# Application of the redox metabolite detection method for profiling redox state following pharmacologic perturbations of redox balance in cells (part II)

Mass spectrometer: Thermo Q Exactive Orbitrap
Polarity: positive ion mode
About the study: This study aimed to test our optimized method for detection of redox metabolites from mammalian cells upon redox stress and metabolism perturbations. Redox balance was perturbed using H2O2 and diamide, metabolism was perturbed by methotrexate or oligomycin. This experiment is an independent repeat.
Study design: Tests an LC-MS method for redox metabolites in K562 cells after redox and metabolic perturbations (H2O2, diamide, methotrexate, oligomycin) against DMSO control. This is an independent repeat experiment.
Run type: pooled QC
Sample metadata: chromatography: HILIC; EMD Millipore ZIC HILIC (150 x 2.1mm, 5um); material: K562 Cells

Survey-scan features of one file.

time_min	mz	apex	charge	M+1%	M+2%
10.14	297.020	1.3e5	-	-	-
10.14	257.153	1.0e5	-	-	-
10.14	295.986	8.7e4	-	-	-
10.14	312.998	6.0e4	-	-	-
10.14	168.065	5.8e4	-	-	-
10.14	300.201	5.5e4	-	-	-
10.14	90.055	5.3e4	-	-	-
10.14	277.988	5.2e4	-	-	-
10.14	270.148	5.0e4	-	-	-
10.14	166.071	4.7e4	-	-	-
10.14	344.227	4.7e4	-	-	-
10.14	277.036	4.6e4	-	-	-
10.14	312.001	4.4e4	-	-	-
10.14	195.016	4.4e4	-	-	-
10.14	100.076	4.3e4	-	-	-
10.14	293.049	4.1e4	-	-	-
10.14	299.970	4.1e4	-	-	-
10.14	250.188	3.7e4	-	-	-
10.14	311.963	3.6e4	-	-	-
10.14	153.127	3.5e4	-	-	-
10.14	100.039	3.4e4	-	-	-
10.14	113.060	3.3e4	-	-	-
10.14	84.081	3.2e4	-	-	-
10.14	185.153	3.0e4	-	-	-
10.14	325.042	3.0e4	-	-	-
10.17	138.055	1.8e5	-	-	-
10.17	146.980	1.4e5	-	-	-
10.17	841.103	1.0e5	-	-	-
10.17	615.153	9.3e4	-	-	-
10.17	819.123	9.2e4	-	-	-
10.17	863.086	6.3e4	-	-	-
10.17	422.035	5.8e4	-	-	-
10.17	261.120	5.2e4	-	-	-
10.17	89.060	3.2e4	-	-	-
10.21	324.058	1.1e5	-	-	-
10.21	405.009	9.6e4	-	-	-
10.21	239.031	5.8e4	-	-	-
10.21	646.034	5.3e4	-	-	-
10.21	146.173	3.5e4	-	-	-
10.21	353.120	3.1e4	-	-	-
10.21	156.138	3.0e4	-	-	-
10.21	102.091	2.7e4	-	-	-
10.25	652.053	1.4e5	-	-	-
10.25	214.969	7.8e4	-	-	-
10.25	170.129	6.1e4	-	-	-
10.25	409.183	6.0e4	-	-	-
10.25	674.029	4.3e4	-	-	-
10.25	158.081	3.5e4	-	-	-
10.25	170.117	3.5e4	-	-	-
10.25	600.282	3.4e4	-	-	-
10.25	304.174	3.0e4	-	-	-
10.28	447.346	5.2e4	-	-	-
10.28	200.184	5.0e4	-	-	-
10.28	261.242	4.4e4	-	-	-
10.28	223.063	4.3e4	-	-	-
10.28	532.438	4.2e4	-	-	-
10.28	194.140	3.5e4	-	-	-
10.28	74.098	3.3e4	-	-	-
10.28	171.005	3.3e4	-	-	-
10.32	141.051	9.1e4	-	-	-
10.32	146.171	7.5e4	-	-	-
10.32	210.997	5.2e4	-	-	-
10.32	121.039	5.1e4	-	-	-
10.32	142.122	4.8e4	-	-	-
10.32	226.159	4.5e4	-	-	-
10.32	611.183	4.3e4	1	63	-
10.32	212.164	4.2e4	-	-	-
10.32	207.159	4.2e4	-	-	-
10.32	117.091	3.9e4	-	-	-
10.32	198.112	3.9e4	-	-	-
10.32	142.086	3.3e4	-	-	-
10.32	294.053	3.1e4	-	-	-
10.32	256.263	3.1e4	-	-	-
10.32	136.075	2.9e4	-	-	-
10.32	286.027	2.8e4	-	-	-
10.32	364.135	2.6e4	-	-	-
10.36	100.024	7.0e4	-	-	-
10.36	374.062	6.1e4	-	-	-
10.36	231.097	5.3e4	-	-	-
10.36	167.034	5.0e4	-	-	-
10.36	255.064	4.7e4	-	-	-
10.36	157.133	3.8e4	-	-	-
10.36	204.226	3.8e4	-	-	-
10.36	141.091	3.5e4	-	-	-
10.36	285.182	2.6e4	-	-	-
10.36	262.143	2.6e4	-	-	-
10.39	255.008	5.9e4	-	-	-
10.39	276.977	4.5e4	-	-	-
10.39	144.174	4.0e4	-	-	-
10.39	232.169	3.0e4	-	-	-
10.39	168.123	2.7e4	-	-	-
10.43	164.067	1.4e5	-	-	-
10.43	263.012	1.0e5	-	-	-
10.43	174.998	5.0e4	-	-	-
10.43	310.310	4.8e4	-	-	-
10.43	284.994	4.6e4	-	-	-
10.43	235.056	4.3e4	-	-	-
10.43	212.143	2.9e4	-	-	-
10.43	304.174	2.9e4	-	-	-
10.43	178.035	2.8e4	-	-	-
